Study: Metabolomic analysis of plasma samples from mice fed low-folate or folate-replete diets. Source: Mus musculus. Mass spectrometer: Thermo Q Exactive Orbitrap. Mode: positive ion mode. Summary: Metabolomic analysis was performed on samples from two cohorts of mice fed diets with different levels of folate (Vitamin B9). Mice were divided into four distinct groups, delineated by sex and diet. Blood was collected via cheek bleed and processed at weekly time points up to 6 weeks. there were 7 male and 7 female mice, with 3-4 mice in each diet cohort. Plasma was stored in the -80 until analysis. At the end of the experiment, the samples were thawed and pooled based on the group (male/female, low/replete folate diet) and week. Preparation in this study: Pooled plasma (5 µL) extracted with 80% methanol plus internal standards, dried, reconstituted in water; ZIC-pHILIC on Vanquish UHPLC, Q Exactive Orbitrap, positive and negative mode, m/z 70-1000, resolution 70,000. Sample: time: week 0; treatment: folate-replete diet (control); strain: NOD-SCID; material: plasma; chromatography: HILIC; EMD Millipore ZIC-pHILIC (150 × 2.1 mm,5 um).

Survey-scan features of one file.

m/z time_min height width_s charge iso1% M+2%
240.123 5.22 9.6e4 30 - - -
836.544 5.22 8.7e4 21 - - -
153.091 5.22 8.2e4 24 - - -
135.107 5.24 1.6e5 8 - - -
328.139 5.24 1.4e5 25 - - -
150.121 5.24 1.3e5 60 - - -
92.602 5.24 1.0e5 5 - - -
147.984 5.24 1.0e5 40 - - -
98.984 5.24 7.6e4 6 - - -
896.768 5.24 7.4e4 20 - - -
141.066 5.26 8.9e5 23 - - -
144.066 5.26 4.4e5 24 - - -
621.062 5.26 2.9e5 23 2 93 -
124.076 5.26 2.8e5 25 - - -
96.081 5.26 2.1e5 27 - - -
212.015 5.26 1.6e5 7 - - -
212.179 5.26 1.6e5 24 - - -
312.128 5.26 1.4e5 13 - - -
81.070 5.26 1.0e5 21 - - -
193.159 5.26 9.6e4 20 - - -
185.092 5.26 7.5e4 33 - - -
189.073 5.28 1.8e5 17 - - -
366.210 5.28 1.1e5 27 - - -
220.182 5.28 9.4e4 18 - - -
186.087 5.28 9.4e4 14 - - -
304.899 5.28 8.1e4 8 - - -
215.103 5.28 7.3e4 7 - - -
182.079 5.30 6.6e5 26 - - -
135.096 5.30 1.5e5 14 - - -
277.199 5.30 1.1e5 38 - - -
848.767 5.30 9.3e4 18 - - -
175.148 5.30 8.6e4 16 - - -
216.123 5.30 8.2e4 17 - - -
244.111 5.32 1.1e5 21 - - -
622.065 5.32 9.5e4 13 - - -
170.081 5.32 8.1e4 30 - - -
212.087 5.34 4.6e5 26 - - -
840.398 5.34 1.6e5 24 3 135 -
139.098 5.34 1.3e5 24 - - -
161.096 5.34 1.3e5 25 - - -
